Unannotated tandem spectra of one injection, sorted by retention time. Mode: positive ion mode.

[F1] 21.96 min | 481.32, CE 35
productMz <- c(445.19, 371.27, 463.16, 303.26, 427.26, 409.26)
intensity <- c(999, 759, 302, 184, 107, 27)

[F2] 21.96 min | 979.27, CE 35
productMz <- c(479.12, 389.10, 339.46, 915.12, 640.84, 347.07, 798.58, 849.99, 847.95, 571.03, 655.06, 694.72, 385.53, 895.39, 940.36, 747.44, 805.44, 387.21)
intensity <- c(999, 984, 686, 244, 240, 207, 200, 197, 167, 155, 137, 113, 97, 95, 93, 89, 82, 81)

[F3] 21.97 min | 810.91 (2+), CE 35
productMz <- c(736.58, 679.78, 680.50, 1164.55, 666.05, 788.57, 1165.59, 723.10, 737.48, 787.84, 1221.56, 722.37, 1065.41, 793.00, 793.75, 801.69, 994.50, 727.69)
intensity <- c(999, 250, 230, 151, 100, 100, 96, 94, 89, 88, 74, 72, 70, 49, 45, 45, 41, 41)

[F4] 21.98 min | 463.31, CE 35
productMz <- c(427.25, 301.23, 409.32, 445.34, 303.22, 329.37, 299.25, 353.31, 283.16, 371.43)
intensity <- c(999, 554, 412, 318, 109, 44, 39, 18, 14, 13)

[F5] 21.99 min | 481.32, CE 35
productMz <- c(445.30, 371.33, 463.29, 303.34, 427.25)
intensity <- c(999, 690, 261, 173, 148)

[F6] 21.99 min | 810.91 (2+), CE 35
productMz <- c(736.63, 680.07, 788.09, 1164.53, 1165.58, 722.41, 737.44, 1221.61, 793.26, 1065.41, 1222.64, 666.59, 665.86, 727.74, 723.11, 680.96, 794.07, 1066.50)
intensity <- c(999, 542, 188, 175, 100, 92, 91, 76, 69, 68, 58, 56, 56, 55, 54, 47, 39, 38)

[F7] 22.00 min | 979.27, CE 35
productMz <- c(918.52, 953.00, 389.08, 803.55, 817.41, 961.16, 816.62, 748.40, 327.31, 339.28, 810.44, 950.74, 802.69, 574.15, 479.25, 792.64, 738.14, 944.54)
intensity <- c(999, 957, 869, 788, 788, 671, 629, 590, 489, 485, 473, 431, 393, 359, 309, 296, 290, 287)

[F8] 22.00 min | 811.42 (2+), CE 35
productMz <- c(736.81, 680.23, 737.60, 788.54, 723.05, 1165.53, 681.06, 1164.48, 666.28, 1222.60, 728.28, 793.62, 1066.45, 1065.57, 801.81, 666.98, 794.54, 995.41)
intensity <- c(999, 502, 358, 246, 194, 180, 143, 97, 84, 73, 72, 59, 57, 54, 47, 44, 37, 35)

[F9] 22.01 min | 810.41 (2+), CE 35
productMz <- c(736.57, 680.09, 1164.57, 666.16, 787.85, 793.19, 737.47, 788.52, 1165.54, 722.39, 723.07, 1065.49, 1221.53, 681.02, 727.73, 801.78, 1222.44, 1066.49)
intensity <- c(999, 479, 153, 115, 105, 87, 87, 87, 85, 76, 68, 60, 54, 47, 45, 45, 43, 32)

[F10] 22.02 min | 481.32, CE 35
productMz <- c(445.27, 371.38, 463.15, 303.26, 427.26, 437.23)
intensity <- c(999, 799, 324, 244, 186, 10)

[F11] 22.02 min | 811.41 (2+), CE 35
productMz <- c(736.93, 680.30, 788.55, 1165.49, 722.75, 681.04, 666.36, 1222.56, 1164.51, 793.49, 802.10, 728.15, 1166.52, 1066.48, 794.14, 723.53, 1221.63, 737.99)
intensity <- c(999, 396, 157, 127, 107, 97, 68, 65, 57, 51, 51, 50, 47, 46, 43, 42, 36, 35)

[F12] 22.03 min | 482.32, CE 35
productMz <- c(446.23, 372.24, 464.27, 428.28, 304.12, 371.23, 471.20, 303.12, 283.38, 459.31, 256.41, 473.83, 445.62, 422.33, 348.17, 308.98, 188.29, 372.86)
intensity <- c(999, 690, 459, 153, 130, 108, 62, 60, 55, 54, 50, 44, 30, 28, 27, 23, 21, 17)

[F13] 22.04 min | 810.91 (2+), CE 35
productMz <- c(736.35, 737.04, 679.88, 680.49, 1164.55, 788.17, 722.64, 666.08, 1165.52, 1065.50, 793.20, 1221.56, 1066.51, 727.72, 1222.58, 793.98, 994.41, 801.76)
intensity <- c(999, 843, 496, 330, 315, 267, 264, 238, 180, 171, 131, 124, 83, 79, 75, 69, 66, 58)

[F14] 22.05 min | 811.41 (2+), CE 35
productMz <- c(736.76, 680.19, 737.57, 788.30, 680.99, 722.78, 1165.58, 1164.60, 666.57, 789.15, 1065.53, 794.06, 1166.59, 1222.63, 723.50, 801.78, 994.53, 793.25)
intensity <- c(999, 480, 216, 169, 144, 133, 113, 112, 110, 83, 69, 68, 66, 60, 56, 52, 48, 48)

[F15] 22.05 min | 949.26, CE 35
productMz <- c(707.47, 870.01, 750.60, 739.66, 749.47, 930.70, 411.53, 353.17, 695.54, 722.57, 678.33, 723.61, 815.66, 623.18, 389.17, 931.94, 461.41, 641.24)
intensity <- c(999, 712, 604, 496, 493, 484, 421, 418, 340, 340, 308, 307, 302, 289, 285, 259, 257, 254)

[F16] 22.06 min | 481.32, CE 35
productMz <- c(445.31, 371.34, 463.21, 303.24, 427.22, 444.68, 439.94, 433.21, 409.29, 317.35, 392.94, 321.00, 319.06, 453.27, 400.05, 355.56, 368.39, 213.12)
intensity <- c(999, 899, 413, 189, 157, 88, 38, 34, 31, 25, 21, 20, 19, 17, 17, 15, 14, 13)

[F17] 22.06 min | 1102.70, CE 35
productMz <- c(665.30, 666.28, 647.37, 1084.58, 485.40, 486.30, 1083.60, 1044.56, 648.45, 1043.51, 607.33, 892.51, 891.43, 339.18, 970.52, 608.38, 971.54, 632.36)
intensity <- c(999, 803, 339, 321, 243, 187, 178, 165, 163, 113, 104, 94, 92, 77, 75, 64, 56, 54)

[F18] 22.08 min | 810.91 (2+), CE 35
productMz <- c(736.59, 679.82, 680.45, 1164.54, 788.58, 1165.64, 722.53, 787.88, 737.46, 1065.52, 665.86, 1221.51, 1222.70, 727.60, 793.17, 994.44, 666.54, 801.70)
intensity <- c(999, 333, 306, 181, 159, 132, 132, 112, 100, 97, 86, 61, 52, 50, 46, 44, 43, 42)

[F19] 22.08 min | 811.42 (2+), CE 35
productMz <- c(736.65, 680.54, 737.57, 679.81, 788.23, 1164.56, 1165.57, 666.12, 723.11, 793.22, 1066.51, 801.73, 722.34, 789.06, 1221.62, 1065.45, 1222.60, 727.79)
intensity <- c(999, 335, 259, 181, 158, 130, 126, 99, 88, 70, 61, 58, 55, 54, 53, 53, 50, 49)

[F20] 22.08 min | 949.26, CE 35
productMz <- c(909.29, 845.52, 817.35, 722.40, 930.56, 874.01, 424.55, 829.13, 739.38, 478.98, 691.15, 412.26, 791.63, 505.38, 359.18, 931.55, 486.17, 919.29)
intensity <- c(999, 992, 819, 779, 752, 742, 679, 617, 609, 553, 539, 359, 350, 337, 330, 323, 323, 320)

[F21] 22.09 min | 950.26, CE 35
productMz <- c(852.77, 389.54, 740.83, 340.24, 899.69, 702.66, 878.60, 842.01, 604.57, 864.54, 723.66, 774.34, 918.44, 725.00, 749.76, 383.50, 931.73, 733.52)
intensity <- c(999, 587, 336, 247, 234, 218, 216, 215, 211, 210, 197, 164, 155, 147, 147, 130, 122, 119)

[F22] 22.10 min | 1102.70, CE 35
productMz <- c(666.30, 665.34, 1084.51, 648.38, 1044.42, 647.35, 485.34, 486.36, 892.46, 971.42, 893.34, 608.23, 989.57, 607.30, 598.35, 339.07, 1074.39, 487.46)
intensity <- c(999, 830, 454, 292, 269, 231, 207, 202, 139, 127, 104, 99, 81, 73, 58, 56, 51, 50)

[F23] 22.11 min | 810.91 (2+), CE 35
productMz <- c(736.58, 680.04, 1164.50, 788.13, 666.14, 737.46, 793.31, 723.13, 1165.55, 1065.45, 722.44, 1221.49, 801.98, 681.00, 994.51, 727.65, 788.98, 1066.49)
intensity <- c(999, 435, 169, 165, 108, 91, 89, 82, 82, 80, 65, 50, 44, 41, 40, 36, 34, 32)

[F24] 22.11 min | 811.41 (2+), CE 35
productMz <- c(737.06, 680.16, 736.33, 788.24, 722.64, 666.17, 1164.60, 1165.54, 680.96, 794.16, 1066.44, 801.74, 793.43, 1065.42, 1222.63, 1221.63, 727.78, 1166.55)
intensity <- c(999, 612, 544, 216, 171, 155, 145, 137, 102, 76, 72, 70, 69, 64, 58, 54, 48, 48)

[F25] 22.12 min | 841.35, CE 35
productMz <- c(679.07, 684.22, 809.35, 647.31, 643.12, 652.17, 522.17, 805.10, 626.35, 661.00, 791.46, 629.12, 823.22, 603.33, 670.04, 808.34, 464.41, 490.11)
intensity <- c(999, 942, 630, 533, 427, 276, 212, 168, 167, 91, 90, 66, 66, 57, 56, 54, 50, 45)

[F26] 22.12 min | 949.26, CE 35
productMz <- c(905.82, 918.83, 722.20, 479.19, 670.17, 769.44, 621.81, 790.79, 930.85, 389.12, 850.39, 592.61, 867.44, 917.25, 884.98, 656.68, 876.58, 916.52)
intensity <- c(999, 848, 837, 704, 657, 576, 408, 399, 378, 366, 362, 353, 331, 324, 307, 299, 288, 283)

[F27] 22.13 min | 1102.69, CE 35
productMz <- c(665.30, 666.37, 647.35, 1084.71, 485.32, 1083.62, 648.30, 486.31, 892.42, 1043.80, 1044.55, 339.14, 607.27, 504.17, 891.44, 893.39, 514.37, 608.30)
intensity <- c(999, 612, 298, 231, 205, 180, 180, 168, 112, 103, 81, 74, 73, 52, 50, 50, 43, 43)

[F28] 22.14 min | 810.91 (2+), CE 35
productMz <- c(736.55, 680.08, 788.14, 1164.53, 722.62, 666.09, 737.37, 1165.59, 1065.48, 680.97, 793.15, 1221.61, 793.85, 994.45, 1066.50, 727.66, 1222.47, 308.30)
intensity <- c(999, 449, 229, 195, 135, 103, 96, 93, 84, 75, 67, 64, 46, 42, 41, 37, 34, 32)

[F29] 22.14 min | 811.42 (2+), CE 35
productMz <- c(737.01, 736.38, 680.15, 788.16, 722.69, 1164.52, 1165.52, 666.17, 681.00, 793.67, 801.76, 1221.54, 1065.48, 1222.63, 789.06, 1066.52, 727.79, 723.55)
intensity <- c(999, 604, 561, 200, 172, 164, 154, 153, 130, 104, 99, 98, 80, 70, 69, 64, 60, 44)

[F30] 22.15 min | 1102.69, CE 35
productMz <- c(666.33, 665.38, 1084.44, 648.33, 647.34, 1044.57, 486.30, 485.33, 971.44, 608.35, 892.32, 893.43, 607.33, 1043.67, 989.49, 339.04, 487.24, 514.23)
intensity <- c(999, 699, 518, 281, 274, 245, 212, 148, 121, 112, 105, 91, 86, 70, 67, 62, 60, 57)

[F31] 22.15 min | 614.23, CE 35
productMz <- c(596.41, 452.41, 399.50, 597.04, 604.37, 449.34, 539.74, 398.10, 538.87, 605.01, 408.53, 525.62, 567.18, 511.54, 568.39, 375.34, 519.80, 451.48)
intensity <- c(999, 488, 469, 412, 351, 301, 280, 234, 212, 202, 188, 184, 162, 145, 143, 140, 140, 137)

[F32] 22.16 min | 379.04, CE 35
productMz <- c(311.02, 310.11)
intensity <- c(999, 397)

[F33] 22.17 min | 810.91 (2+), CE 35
productMz <- c(736.34, 680.07, 737.04, 1164.51, 788.10, 666.05, 722.62, 1165.51, 793.66, 1065.44, 1221.55, 792.89, 727.68, 1222.63, 680.93, 801.81, 1066.44, 994.49)
intensity <- c(999, 770, 766, 282, 252, 225, 221, 134, 129, 122, 116, 84, 77, 77, 72, 71, 61, 60)

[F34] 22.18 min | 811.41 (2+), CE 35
productMz <- c(736.70, 680.58, 737.50, 679.82, 1165.55, 788.59, 723.07, 1164.47, 666.09, 801.98, 1222.54, 1065.53, 1066.50, 794.14, 787.95, 793.14, 1221.52, 1166.56)
intensity <- c(999, 463, 292, 175, 169, 149, 128, 121, 113, 97, 95, 75, 72, 72, 64, 61, 56, 51)

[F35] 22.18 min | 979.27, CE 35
productMz <- c(389.29, 778.16, 904.57, 734.68, 845.93, 768.13, 641.33, 903.07, 672.17, 844.42, 510.23, 371.40, 934.27, 346.83, 816.22, 803.70, 699.00, 770.94)
intensity <- c(999, 871, 840, 807, 475, 365, 360, 335, 304, 247, 233, 195, 184, 166, 163, 153, 147, 147)

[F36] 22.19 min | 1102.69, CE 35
productMz <- c(665.30, 666.37, 1084.65, 647.31, 648.34, 1044.45, 486.28, 485.40, 608.37, 892.63, 1083.72, 1043.43, 971.64, 607.36, 633.37, 891.77, 504.21, 339.19)
intensity <- c(999, 888, 492, 328, 316, 250, 205, 191, 115, 112, 112, 104, 100, 96, 75, 75, 75, 74)

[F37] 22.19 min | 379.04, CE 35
productMz <- c(311.00, 309.99)
intensity <- c(999, 306)

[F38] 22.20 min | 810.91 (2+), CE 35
productMz <- c(736.35, 680.06, 736.99, 1164.59, 722.69, 788.59, 1165.55, 787.84, 666.46, 1065.46, 793.19, 1221.61, 665.80, 1222.60, 681.03, 801.70, 994.54, 1066.53)
intensity <- c(999, 735, 604, 238, 184, 159, 155, 129, 113, 103, 96, 91, 89, 73, 67, 63, 54, 51)

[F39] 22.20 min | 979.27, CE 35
productMz <- c(479.15, 836.84, 389.04, 846.42, 837.44, 947.47, 683.32, 443.20, 284.37, 863.29, 963.60, 633.26, 918.55, 339.35, 928.67, 359.49, 291.06, 702.86)
intensity <- c(999, 884, 761, 550, 512, 493, 378, 359, 249, 234, 196, 182, 160, 150, 146, 135, 110, 96)

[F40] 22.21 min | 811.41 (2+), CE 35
productMz <- c(736.78, 680.37, 737.47, 788.50, 1165.56, 666.20, 722.82, 793.76, 1164.56, 1222.68, 1066.50, 801.83, 1221.72, 995.51, 1166.57, 667.01, 728.10, 1065.49)
intensity <- c(999, 689, 313, 229, 212, 159, 134, 117, 106, 71, 67, 61, 53, 53, 51, 48, 47, 45)

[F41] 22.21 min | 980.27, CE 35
productMz <- c(479.16, 339.97, 345.46, 817.50, 776.28, 320.98, 339.33, 672.08, 673.22, 347.19, 360.33, 509.95, 947.47, 346.15, 804.49)
intensity <- c(999, 950, 802, 698, 541, 496, 452, 394, 286, 279, 255, 207, 120, 104, 88)

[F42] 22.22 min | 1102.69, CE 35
productMz <- c(666.37, 665.27, 1084.61, 648.27, 647.42, 1044.35, 485.34, 486.33, 892.53, 971.32, 1083.90, 893.47, 607.29, 608.35, 487.29, 746.45, 391.29, 989.63)
intensity <- c(999, 754, 335, 256, 254, 234, 216, 202, 149, 87, 80, 79, 77, 75, 58, 45, 44, 38)

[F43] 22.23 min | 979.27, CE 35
productMz <- c(339.23, 479.13, 389.35, 345.13, 317.17, 347.09, 359.21, 374.24, 345.98, 826.95, 847.29, 816.77, 714.57, 540.54, 903.70, 425.25, 303.10, 415.45)
intensity <- c(999, 869, 659, 450, 440, 259, 232, 209, 208, 182, 176, 120, 83, 75, 75, 71, 70, 53)

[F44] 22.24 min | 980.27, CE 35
productMz <- c(347.24, 339.14, 389.18, 479.19, 846.77, 332.17, 641.12, 346.17, 959.97, 321.20, 359.25, 509.17, 632.55, 431.30, 501.18, 742.37, 470.98, 443.05)
intensity <- c(999, 984, 748, 626, 224, 164, 148, 91, 82, 73, 66, 61, 53, 52, 50, 49, 46, 45)

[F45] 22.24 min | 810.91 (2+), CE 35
productMz <- c(736.62, 679.82, 680.47, 1164.55, 788.08, 666.05, 722.70, 1165.56, 737.56, 1065.57, 1221.59, 801.81, 727.61, 994.54, 793.49, 792.84, 789.00, 1222.72)
intensity <- c(999, 276, 275, 185, 171, 120, 115, 112, 101, 78, 70, 60, 59, 52, 48, 42, 39, 37)

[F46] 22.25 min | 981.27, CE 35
productMz <- c(950.28, 880.44, 571.20, 923.44, 390.23, 563.20, 671.66, 643.16, 772.82, 636.19, 851.21, 450.59, 952.49, 340.30, 361.18, 819.29, 848.77, 963.72)
intensity <- c(999, 748, 516, 498, 466, 376, 363, 332, 328, 319, 269, 241, 228, 224, 216, 215, 194, 180)

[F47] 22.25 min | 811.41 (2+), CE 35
productMz <- c(736.78, 680.28, 737.44, 788.29, 1165.52, 722.79, 1164.51, 681.11, 1222.64, 1066.43, 794.08, 788.97, 666.45, 802.10, 1065.51, 1166.52, 728.00, 793.28)
intensity <- c(999, 476, 332, 153, 149, 139, 124, 123, 92, 81, 80, 77, 74, 74, 64, 63, 56, 51)

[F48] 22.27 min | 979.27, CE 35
productMz <- c(479.20, 339.16, 829.08, 389.27, 641.20, 811.50, 627.24, 846.66, 461.14, 347.14, 541.54, 488.41, 345.21, 847.69, 889.08, 459.04, 929.88, 611.70)
intensity <- c(999, 954, 660, 636, 403, 335, 245, 234, 196, 155, 142, 138, 134, 125, 106, 105, 63, 57)

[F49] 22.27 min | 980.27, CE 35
productMz <- c(339.12, 347.24, 479.23, 389.20, 846.77, 640.99, 471.04, 332.27, 509.24, 321.12, 501.20, 331.62, 358.99, 431.34, 632.97, 960.97, 829.02, 597.17)
intensity <- c(999, 960, 856, 577, 399, 199, 187, 156, 140, 97, 81, 66, 62, 55, 52, 47, 45, 43)

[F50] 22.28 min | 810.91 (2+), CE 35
productMz <- c(736.65, 680.08, 1164.57, 788.65, 666.12, 787.87, 722.62, 1165.64, 727.99, 793.32, 737.45, 1065.45, 1221.61, 680.90, 1066.39, 1222.62, 994.52, 801.57)
intensity <- c(999, 559, 196, 157, 137, 129, 126, 122, 101, 88, 87, 87, 69, 60, 54, 49, 47, 44)

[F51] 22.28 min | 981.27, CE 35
productMz <- c(919.44, 618.65, 969.12, 961.87, 340.44, 389.11, 391.27, 846.17, 674.10, 558.26, 903.32, 648.96, 819.64, 535.14, 685.46, 893.45, 672.97, 390.49)
intensity <- c(999, 713, 349, 264, 262, 246, 238, 209, 197, 172, 144, 140, 138, 134, 134, 130, 117, 114)

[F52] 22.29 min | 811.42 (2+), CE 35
productMz <- c(736.76, 680.22, 737.56, 788.31, 1165.58, 1164.53, 722.72, 681.09, 666.17, 789.08, 728.00, 1065.54, 1222.57, 793.88, 1166.54, 1221.61, 793.14, 1066.45)
intensity <- c(999, 432, 244, 197, 131, 122, 113, 110, 83, 78, 75, 73, 61, 55, 52, 51, 44, 41)

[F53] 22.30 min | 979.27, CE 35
productMz <- c(479.19, 389.05, 946.53, 836.71, 330.29, 339.39, 570.83, 654.98, 345.52, 721.53, 700.42, 961.14, 945.16, 954.11, 491.30, 640.80, 855.76, 817.01)
intensity <- c(999, 430, 368, 353, 330, 283, 228, 222, 187, 125, 125, 121, 117, 107, 102, 98, 89, 86)

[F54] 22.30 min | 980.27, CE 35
productMz <- c(339.24, 479.14, 347.23, 389.09, 846.81, 641.05, 471.11, 509.16, 340.06, 500.87, 957.16, 482.31, 359.10, 632.65, 344.29, 346.27, 331.99, 829.17)
intensity <- c(999, 865, 812, 697, 324, 247, 246, 184, 154, 148, 119, 117, 113, 93, 88, 87, 85, 84)

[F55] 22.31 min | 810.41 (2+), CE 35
productMz <- c(736.39, 680.06, 737.03, 788.12, 1164.54, 666.17, 722.70, 1165.57, 1221.56, 1065.53, 793.71, 793.01, 994.40, 801.76, 1066.59, 1166.53, 789.07, 1222.54)
intensity <- c(999, 849, 830, 341, 280, 247, 194, 177, 128, 105, 101, 80, 75, 70, 64, 61, 52, 49)

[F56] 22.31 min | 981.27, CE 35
productMz <- c(887.68, 646.45, 798.63, 852.71, 846.42, 340.06, 883.69, 428.14, 641.52, 850.42, 553.95, 585.24, 360.32, 425.31, 500.27, 964.14, 826.25, 533.43)
intensity <- c(999, 972, 822, 783, 719, 673, 590, 588, 533, 508, 478, 466, 465, 459, 427, 412, 362, 337)

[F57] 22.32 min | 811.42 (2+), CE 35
productMz <- c(736.66, 680.11, 1164.60, 737.51, 788.58, 722.68, 666.09, 1165.62, 680.94, 801.94, 787.90, 793.17, 1221.61, 728.11, 1065.52, 794.12, 1222.55, 1066.47)
intensity <- c(999, 424, 167, 166, 106, 106, 100, 100, 93, 75, 74, 64, 60, 51, 50, 45, 40, 40)

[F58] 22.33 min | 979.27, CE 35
productMz <- c(389.07, 848.69, 479.34, 952.66, 960.43, 889.64, 684.59, 347.18, 705.38, 896.66, 924.40, 507.45, 357.39, 817.49, 961.09, 492.32, 798.70, 339.26)
intensity <- c(999, 583, 509, 430, 300, 230, 219, 217, 203, 200, 197, 184, 175, 157, 148, 143, 139, 129)

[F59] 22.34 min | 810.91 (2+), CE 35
productMz <- c(736.37, 737.00, 680.07, 1164.57, 788.13, 722.66, 1165.53, 665.82, 793.25, 1065.42, 680.98, 1221.59, 666.46, 1222.64, 727.60, 994.48, 1066.47, 793.99)
intensity <- c(999, 764, 763, 283, 268, 203, 131, 120, 103, 95, 89, 83, 76, 71, 66, 59, 56, 49)

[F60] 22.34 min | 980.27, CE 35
productMz <- c(886.35, 501.32, 389.25, 741.38, 640.93, 783.28, 676.89, 304.29, 920.70, 650.55, 962.19, 552.23, 402.28, 904.14, 819.55, 810.37, 829.39, 848.17)
intensity <- c(999, 684, 593, 531, 488, 400, 311, 285, 258, 241, 227, 192, 176, 170, 83, 77, 72, 62)

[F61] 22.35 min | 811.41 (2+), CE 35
productMz <- c(736.79, 680.57, 737.54, 788.56, 1165.64, 679.88, 722.97, 666.25, 794.01, 1164.57, 1222.60, 1066.49, 1166.64, 802.02, 1065.52, 793.21, 728.12, 1221.63)
intensity <- c(999, 404, 263, 201, 200, 146, 141, 135, 115, 110, 81, 77, 72, 66, 58, 53, 50, 37)

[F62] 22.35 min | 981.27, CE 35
productMz <- c(641.45, 864.50, 775.95, 398.14, 797.43, 324.97, 567.13, 895.64, 415.44, 915.50, 680.43, 903.90, 777.60, 963.21, 964.11, 831.14, 865.51, 925.73)
intensity <- c(999, 660, 613, 516, 506, 460, 429, 414, 387, 364, 326, 301, 290, 273, 258, 256, 212, 212)

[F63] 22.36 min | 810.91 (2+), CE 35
productMz <- c(736.30, 736.93, 679.89, 680.52, 1164.53, 722.61, 666.16, 737.54, 788.60, 787.87, 1065.50, 1165.58, 1221.63, 793.19, 1222.71, 801.66, 671.52, 1066.47)
intensity <- c(999, 919, 522, 459, 298, 274, 243, 223, 205, 178, 159, 158, 144, 120, 105, 88, 75, 71)

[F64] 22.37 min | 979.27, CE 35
productMz <- c(924.30, 946.41, 389.08, 890.13, 848.48, 731.45, 947.50, 800.20, 908.50, 817.04, 814.21, 587.98, 829.51, 950.07, 479.46, 345.98, 827.76, 841.18)
intensity <- c(999, 642, 628, 627, 445, 337, 270, 241, 233, 226, 197, 190, 132, 123, 112, 68, 63, 63)

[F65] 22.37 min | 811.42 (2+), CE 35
productMz <- c(737.03, 680.19, 736.35, 788.20, 666.26, 681.02, 1164.58, 1165.50, 722.79, 789.03, 1222.59, 1221.60, 793.19, 1065.55, 801.81, 1066.45, 1166.49, 793.81)
intensity <- c(999, 653, 510, 212, 201, 167, 165, 157, 154, 91, 88, 84, 74, 67, 67, 61, 59, 59)

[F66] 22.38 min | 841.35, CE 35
productMz <- c(809.31, 647.20, 684.19, 679.16, 652.29, 626.34, 670.12, 791.27, 629.18, 522.26, 603.33, 464.30, 643.28, 490.11, 401.13, 805.23, 765.32, 823.25)
intensity <- c(999, 497, 389, 344, 307, 222, 100, 89, 72, 71, 70, 62, 53, 45, 41, 32, 27, 24)

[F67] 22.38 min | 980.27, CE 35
productMz <- c(961.43, 801.71, 501.39, 804.22, 962.11, 716.14, 842.82, 339.13, 848.56, 281.15, 449.64)
intensity <- c(999, 497, 393, 295, 283, 242, 229, 177, 173, 131, 86)

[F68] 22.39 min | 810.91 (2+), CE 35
productMz <- c(736.32, 737.02, 679.88, 680.50, 788.14, 1164.54, 722.64, 666.04, 1065.51, 793.17, 1165.59, 1221.61, 801.70, 1222.62, 994.50, 793.99, 1066.52, 727.74)
intensity <- c(999, 759, 457, 376, 324, 299, 193, 175, 148, 147, 130, 108, 90, 89, 78, 74, 58, 57)

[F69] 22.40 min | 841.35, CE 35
productMz <- c(809.16, 647.18, 684.18, 679.21, 652.23, 626.29, 670.06, 791.29, 629.29, 522.19, 464.33, 603.20, 643.22, 490.30, 401.23, 805.27, 611.52, 508.17)
intensity <- c(999, 437, 353, 344, 304, 215, 92, 84, 71, 65, 60, 54, 52, 42, 37, 28, 28, 22)

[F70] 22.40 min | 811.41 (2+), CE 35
productMz <- c(736.67, 680.17, 737.47, 788.31, 1165.58, 1164.58, 723.05, 666.48, 681.04, 793.24, 802.12, 665.77, 1066.40, 1221.64, 727.75, 794.03, 789.09, 1065.42)
intensity <- c(999, 536, 268, 160, 146, 116, 109, 107, 85, 83, 64, 61, 58, 51, 51, 50, 48, 47)

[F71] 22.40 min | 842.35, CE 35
productMz <- c(809.21, 647.22, 679.21, 684.20, 652.24, 810.28, 626.27, 791.27, 648.30, 670.01, 522.19, 685.32, 680.24, 653.41, 629.25, 643.14, 490.19, 603.23)
intensity <- c(999, 475, 381, 369, 299, 220, 195, 105, 101, 79, 75, 74, 66, 64, 54, 51, 51, 50)

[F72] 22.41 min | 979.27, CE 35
productMz <- c(779.53, 662.63, 479.31, 502.32, 849.45, 757.77, 650.52, 848.37, 529.01, 890.37, 782.24, 339.39, 622.89, 443.19, 389.44)
intensity <- c(999, 889, 677, 662, 592, 510, 473, 436, 365, 291, 278, 266, 170, 170, 160)

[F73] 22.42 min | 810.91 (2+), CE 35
productMz <- c(736.32, 737.05, 680.13, 788.12, 1164.55, 666.06, 722.69, 1165.61, 1221.59, 1065.50, 793.38, 801.65, 727.62, 1222.58, 794.01, 1066.53, 994.45, 995.56)
intensity <- c(999, 871, 843, 348, 305, 284, 198, 144, 138, 138, 128, 102, 89, 82, 59, 56, 55, 41)

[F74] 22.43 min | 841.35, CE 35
productMz <- c(809.37, 647.21, 679.14, 684.18, 652.23, 626.27, 791.23, 670.07, 629.19, 808.75, 464.31, 643.20, 603.32, 522.20, 490.29, 401.35, 611.35, 823.31)
intensity <- c(999, 497, 372, 368, 347, 228, 116, 91, 68, 65, 65, 52, 52, 45, 41, 32, 31, 25)

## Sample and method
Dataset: Comparison of leaf metabolites among spinach varieties 2
